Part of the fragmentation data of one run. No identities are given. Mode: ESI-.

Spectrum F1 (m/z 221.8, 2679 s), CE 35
mz_values <- c(96.7, 159.0, 176.1, 177.9, 178.7, 191.8, 201.3, 202.0, 203.1, 203.9, 205.3, 206.0)
intensity_values <- c(6, 3, 15, 7, 4, 5, 4, 5, 36, 100, 2, 2)

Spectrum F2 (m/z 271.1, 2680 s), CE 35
mz_values <- c(207.6, 225.1, 227.1, 253.0)
intensity_values <- c(2, 100, 2, 18)

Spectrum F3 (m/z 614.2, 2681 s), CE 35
mz_values <- c(518.9, 530.1, 568.0, 569.6, 595.8, 597.1, 605.2)
intensity_values <- c(22, 46, 49, 26, 100, 20, 40)

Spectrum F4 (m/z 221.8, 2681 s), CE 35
mz_values <- c(125.3, 176.0, 177.0, 178.0, 183.9, 185.9, 194.4, 202.4, 203.3, 203.9, 205.1, 206.3, 222.0)
intensity_values <- c(2, 4, 3, 11, 4, 4, 5, 3, 62, 100, 13, 4, 20)

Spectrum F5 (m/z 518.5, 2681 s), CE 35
mz_values <- c(219.6, 360.4, 386.3, 388.3, 392.0, 403.2, 406.7, 411.2, 421.1, 425.8, 432.0, 446.3, 447.1, 449.8, 451.7, 455.3, 471.8, 472.8, 475.2, 478.0, 480.3, 482.4, 491.1, 494.7, 499.7, 500.6, 501.2, 504.6)
intensity_values <- c(10, 10, 10, 9, 29, 12, 10, 7, 44, 35, 8, 82, 11, 7, 12, 19, 56, 19, 22, 7, 26, 60, 9, 12, 49, 100, 24, 41)

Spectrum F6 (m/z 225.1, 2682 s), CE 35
mz_values <- c(179.1, 207.0)
intensity_values <- c(2, 100)

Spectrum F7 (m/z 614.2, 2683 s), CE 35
mz_values <- c(286.3, 461.2, 529.9, 544.5, 546.2, 547.3, 549.0, 550.1, 552.2, 556.1, 568.0, 570.5, 571.5, 574.0, 575.9, 577.8, 586.3, 588.9, 595.4, 596.2, 605.2, 606.2)
intensity_values <- c(26, 20, 26, 100, 10, 17, 6, 26, 12, 17, 26, 36, 6, 7, 60, 7, 39, 11, 19, 18, 64, 40)

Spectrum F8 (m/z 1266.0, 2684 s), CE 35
mz_values <- c(1006.1, 1106.2, 1239.7)
intensity_values <- c(9, 100, 9)

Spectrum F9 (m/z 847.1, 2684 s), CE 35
mz_values <- c(732.6, 735.2, 772.2, 776.6, 826.0, 830.0, 838.7)
intensity_values <- c(28, 52, 77, 100, 67, 43, 48)

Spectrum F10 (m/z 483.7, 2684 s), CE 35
mz_values <- c(262.2, 275.3, 311.0, 321.1, 325.4, 375.1, 392.7, 393.3, 414.6, 416.1, 421.3, 423.1, 437.0, 438.1, 439.3, 440.0, 441.3, 448.0, 455.1, 455.9, 461.1, 463.1, 464.1, 465.7, 466.3, 472.8, 473.7, 475.1)
intensity_values <- c(37, 17, 9, 19, 62, 24, 12, 22, 57, 51, 67, 11, 97, 100, 21, 46, 24, 68, 36, 9, 27, 89, 45, 77, 21, 20, 9, 11)

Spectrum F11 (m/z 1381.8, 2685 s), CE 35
mz_values <- c(1316.2)
intensity_values <- c(100)

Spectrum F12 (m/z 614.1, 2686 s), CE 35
mz_values <- c(530.0, 530.8, 546.1, 546.9, 556.0, 568.1, 575.4, 581.8, 595.6, 596.8, 598.9, 605.6)
intensity_values <- c(38, 45, 31, 34, 25, 17, 6, 27, 84, 13, 18, 100)

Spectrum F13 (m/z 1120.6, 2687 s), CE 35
mz_values <- c(1073.7, 1102.3, 1119.1)
intensity_values <- c(100, 35, 20)

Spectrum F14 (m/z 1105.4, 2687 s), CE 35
mz_values <- c(705.2, 722.6, 945.1, 1083.9, 1086.0, 1105.5)
intensity_values <- c(100, 13, 37, 27, 10, 46)

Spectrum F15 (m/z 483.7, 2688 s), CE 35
mz_values <- c(193.0, 311.1, 317.1, 335.2, 339.3, 377.1, 382.0, 388.0, 398.0, 399.0, 409.0, 413.0, 413.9, 414.9, 416.2, 421.3, 422.0, 425.3, 437.2, 438.1, 439.2, 448.3, 461.1, 465.1, 466.5, 474.1, 475.6)
intensity_values <- c(15, 24, 13, 5, 36, 16, 16, 33, 15, 17, 7, 20, 36, 6, 8, 11, 7, 32, 32, 100, 18, 11, 12, 10, 83, 30, 40)

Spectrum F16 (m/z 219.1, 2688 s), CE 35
mz_values <- c(175.1, 201.1, 201.8, 203.1)
intensity_values <- c(5, 100, 11, 2)

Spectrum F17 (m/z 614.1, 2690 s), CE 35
mz_values <- c(283.4, 314.9, 508.0, 518.2, 535.6, 539.7, 550.2, 552.0, 566.0, 568.1, 568.7, 569.9, 583.7, 594.0, 596.1, 597.0)
intensity_values <- c(15, 29, 26, 10, 84, 25, 17, 47, 32, 91, 11, 100, 13, 20, 33, 45)

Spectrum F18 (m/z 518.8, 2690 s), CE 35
mz_values <- c(180.1, 217.0, 319.1, 344.5, 418.7, 431.3, 433.2, 439.0, 450.3, 455.8, 473.2, 474.7, 475.4, 477.1, 481.3, 482.1, 495.5, 501.1, 505.0, 509.8)
intensity_values <- c(9, 16, 5, 23, 10, 10, 22, 4, 17, 10, 68, 44, 15, 4, 18, 19, 35, 100, 24, 19)

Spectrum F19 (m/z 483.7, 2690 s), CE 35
mz_values <- c(203.0, 235.2, 293.1, 311.1, 330.1, 339.1, 355.0, 387.2, 408.9, 409.8, 411.2, 415.2, 420.6, 421.5, 437.0, 438.0, 438.6, 439.4, 440.5, 448.1, 460.7, 463.4, 465.4, 466.4, 467.0, 468.2)
intensity_values <- c(14, 7, 7, 24, 7, 13, 4, 15, 19, 58, 4, 6, 5, 8, 20, 17, 5, 6, 10, 19, 10, 6, 100, 33, 24, 17)

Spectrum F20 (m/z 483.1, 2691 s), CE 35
mz_values <- c(311.0, 337.1, 341.0, 347.2, 381.1, 393.0, 396.3, 423.1, 437.2, 439.1, 440.0, 441.0, 451.4, 455.9, 460.5, 464.4, 465.4, 466.2, 467.1, 474.5, 483.1)
intensity_values <- c(5, 25, 19, 4, 11, 10, 6, 14, 58, 100, 8, 20, 17, 10, 93, 32, 39, 6, 8, 69, 15)

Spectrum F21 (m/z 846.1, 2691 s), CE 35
mz_values <- c(560.3, 811.6, 814.5, 836.9)
intensity_values <- c(100, 33, 21, 19)

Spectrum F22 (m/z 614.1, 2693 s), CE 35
mz_values <- c(479.5, 518.5, 529.0, 545.9, 550.1, 552.1, 567.9, 569.5, 570.4, 577.8, 583.5, 584.3, 595.6, 596.4)
intensity_values <- c(49, 57, 24, 28, 9, 18, 100, 90, 16, 26, 53, 81, 12, 83)

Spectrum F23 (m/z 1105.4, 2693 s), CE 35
mz_values <- c(544.0, 744.1, 1006.0, 1086.3, 1087.9)
intensity_values <- c(35, 27, 100, 37, 36)

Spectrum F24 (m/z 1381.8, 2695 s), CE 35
mz_values <- c(1338.6, 1353.1, 1371.8)
intensity_values <- c(61, 47, 100)

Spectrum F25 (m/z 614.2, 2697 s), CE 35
mz_values <- c(305.1, 509.0, 517.5, 518.2, 526.3, 527.0, 547.1, 555.5, 568.3, 586.6, 593.0, 595.9, 596.9, 598.8, 605.2)
intensity_values <- c(37, 69, 82, 16, 79, 26, 82, 48, 39, 39, 21, 100, 31, 30, 47)

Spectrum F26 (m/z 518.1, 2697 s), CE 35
mz_values <- c(229.0, 305.5, 388.0, 396.9, 446.1, 449.9, 454.2, 472.1, 473.8, 482.5, 487.5, 499.9, 503.6, 509.7)
intensity_values <- c(4, 40, 9, 9, 19, 72, 12, 26, 31, 15, 9, 100, 17, 8)

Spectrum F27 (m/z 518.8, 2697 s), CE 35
mz_values <- c(184.9, 228.7, 369.2, 391.1, 407.2, 413.0, 423.3, 431.4, 447.7, 451.3, 456.8, 472.4, 473.7, 474.9, 482.2, 482.9, 489.3, 491.5, 500.6, 501.3, 517.1, 519.0)
intensity_values <- c(18, 26, 38, 30, 15, 39, 8, 28, 93, 6, 26, 100, 18, 15, 36, 20, 29, 49, 68, 57, 10, 10)

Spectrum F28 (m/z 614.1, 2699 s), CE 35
mz_values <- c(305.3, 479.4, 502.0, 505.9, 518.2, 545.9, 555.5, 559.7, 567.2, 567.9, 570.0, 575.2, 584.4, 591.4, 592.1, 595.3, 596.0, 596.9, 601.6, 604.3)
intensity_values <- c(24, 16, 100, 17, 21, 47, 8, 17, 36, 84, 15, 15, 24, 17, 12, 31, 27, 66, 70, 29)

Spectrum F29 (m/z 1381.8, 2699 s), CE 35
mz_values <- c(1171.0)
intensity_values <- c(100)

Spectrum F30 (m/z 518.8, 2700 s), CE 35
mz_values <- c(212.1, 244.0, 272.0, 304.8, 422.2, 429.4, 435.1, 445.0, 461.2, 469.9, 472.5, 473.3, 474.9, 501.1, 519.0)
intensity_values <- c(47, 28, 69, 9, 24, 32, 9, 21, 56, 38, 45, 46, 12, 100, 17)

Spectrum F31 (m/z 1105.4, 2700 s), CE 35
mz_values <- c(729.9, 773.8, 1086.1)
intensity_values <- c(73, 77, 100)

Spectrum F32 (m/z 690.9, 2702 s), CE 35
mz_values <- c(499.2, 543.0, 568.7, 579.2, 590.7, 594.9, 600.9, 604.7, 609.7, 618.2, 623.0, 633.2, 644.3, 647.9, 666.7, 671.1, 672.6, 674.0, 679.4)
intensity_values <- c(22, 11, 15, 100, 12, 20, 9, 18, 25, 7, 64, 7, 39, 16, 12, 6, 92, 27, 48)

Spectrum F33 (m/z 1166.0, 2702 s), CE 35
mz_values <- c(1006.3)
intensity_values <- c(100)

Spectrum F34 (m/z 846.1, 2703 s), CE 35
mz_values <- c(621.0, 668.2, 743.8, 781.5, 792.3, 799.7, 802.1, 814.2, 819.1, 828.2)
intensity_values <- c(83, 27, 66, 26, 61, 100, 61, 33, 40, 67)

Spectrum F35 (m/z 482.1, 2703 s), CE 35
mz_values <- c(383.9, 394.9, 410.9, 414.1, 418.1, 418.8, 420.2, 435.9, 436.9, 439.0, 442.2, 444.0, 445.9, 449.7, 452.0, 464.1, 467.6, 481.7)
intensity_values <- c(9, 13, 10, 17, 21, 16, 9, 95, 3, 11, 14, 11, 9, 18, 8, 100, 23, 26)

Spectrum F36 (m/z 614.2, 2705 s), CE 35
mz_values <- c(401.0, 450.3, 462.0, 465.6, 500.4, 518.4, 523.9, 531.3, 561.3, 568.2, 570.0, 572.1, 579.0, 586.9, 593.3, 595.2, 596.1, 596.8, 598.8, 604.6, 606.3)
intensity_values <- c(12, 13, 8, 22, 20, 38, 92, 18, 83, 24, 15, 33, 46, 33, 15, 15, 29, 100, 4, 23, 58)

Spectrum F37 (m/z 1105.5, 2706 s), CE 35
mz_values <- c(644.4, 875.9, 1040.6, 1086.2)
intensity_values <- c(41, 10, 77, 100)

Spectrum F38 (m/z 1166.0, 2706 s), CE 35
mz_values <- c(806.0, 1006.1, 1089.6, 1116.7, 1121.4, 1147.9, 1154.7)
intensity_values <- c(8, 100, 29, 16, 46, 79, 42)

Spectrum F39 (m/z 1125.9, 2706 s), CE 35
mz_values <- c(1104.6, 1107.6)
intensity_values <- c(100, 79)

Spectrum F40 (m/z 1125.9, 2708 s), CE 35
mz_values <- c(1086.0, 1107.9)
intensity_values <- c(57, 100)

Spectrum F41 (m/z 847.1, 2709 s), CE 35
mz_values <- c(773.6, 799.9, 809.4, 810.8, 815.3, 826.5, 828.6, 829.3)
intensity_values <- c(6, 69, 17, 100, 52, 7, 36, 12)

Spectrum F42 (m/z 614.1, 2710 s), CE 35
mz_values <- c(464.4, 512.8, 518.0, 526.2, 548.8, 568.2, 571.0, 586.8, 590.2, 590.9, 596.0, 596.8, 605.5)
intensity_values <- c(39, 61, 57, 85, 52, 79, 21, 40, 57, 17, 15, 94, 100)

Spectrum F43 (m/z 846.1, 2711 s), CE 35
mz_values <- c(731.7, 761.8, 792.4, 799.6, 809.5, 813.7, 814.9, 819.5, 827.9)
intensity_values <- c(18, 23, 55, 14, 47, 100, 52, 86, 62)

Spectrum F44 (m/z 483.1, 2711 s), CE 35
mz_values <- c(227.1, 235.1, 292.0, 314.8, 346.0, 369.3, 387.2, 391.2, 392.8, 408.5, 420.6, 423.7, 437.2, 439.3, 446.0, 446.8, 451.6, 454.7, 464.2, 465.4, 466.0, 468.7, 481.0, 483.1)
intensity_values <- c(5, 4, 7, 31, 3, 4, 8, 5, 4, 18, 9, 13, 100, 36, 7, 43, 12, 33, 12, 12, 8, 9, 12, 2)

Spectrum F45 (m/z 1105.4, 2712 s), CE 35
mz_values <- c(744.1, 1049.6, 1086.3, 1087.5)
intensity_values <- c(22, 27, 47, 100)

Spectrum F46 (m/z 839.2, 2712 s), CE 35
mz_values <- c(486.6, 749.2, 798.2, 803.4, 821.2, 839.3)
intensity_values <- c(84, 60, 55, 96, 55, 100)

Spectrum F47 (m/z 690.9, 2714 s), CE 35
mz_values <- c(352.5, 496.9, 515.3, 566.1, 591.3, 605.6, 617.0, 632.5, 645.2, 648.9, 651.2, 672.6, 680.7, 683.4, 684.3, 690.6, 691.3)
intensity_values <- c(14, 51, 43, 16, 15, 45, 11, 16, 62, 39, 18, 26, 100, 32, 22, 49, 66)

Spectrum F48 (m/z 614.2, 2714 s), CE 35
mz_values <- c(329.3, 397.6, 502.2, 518.3, 526.8, 545.1, 546.9, 551.8, 567.6, 569.2, 569.9, 579.1, 594.0, 595.7, 597.0, 604.2)
intensity_values <- c(9, 8, 36, 6, 17, 55, 16, 51, 61, 11, 12, 4, 17, 100, 4, 9)

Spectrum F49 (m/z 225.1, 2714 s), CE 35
mz_values <- c(207.1, 208.9)
intensity_values <- c(100, 3)

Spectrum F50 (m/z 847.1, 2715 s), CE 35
mz_values <- c(685.8, 689.8, 733.1, 749.1, 756.6, 762.5, 764.5, 800.8, 802.4, 806.4, 828.7)
intensity_values <- c(7, 23, 14, 35, 56, 4, 9, 100, 10, 47, 60)

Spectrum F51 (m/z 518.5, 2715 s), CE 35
mz_values <- c(181.2, 302.6, 362.4, 415.0, 423.2, 427.7, 449.6, 450.9, 471.9, 472.9, 474.1, 480.1, 482.3, 499.8, 500.8)
intensity_values <- c(40, 31, 44, 19, 12, 26, 62, 8, 31, 20, 11, 39, 56, 100, 68)

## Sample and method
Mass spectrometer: LTQ-FT (Thermo Fisher Scientific)
Run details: blank or medium control
Data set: LC-MS analysis of parsley
Repository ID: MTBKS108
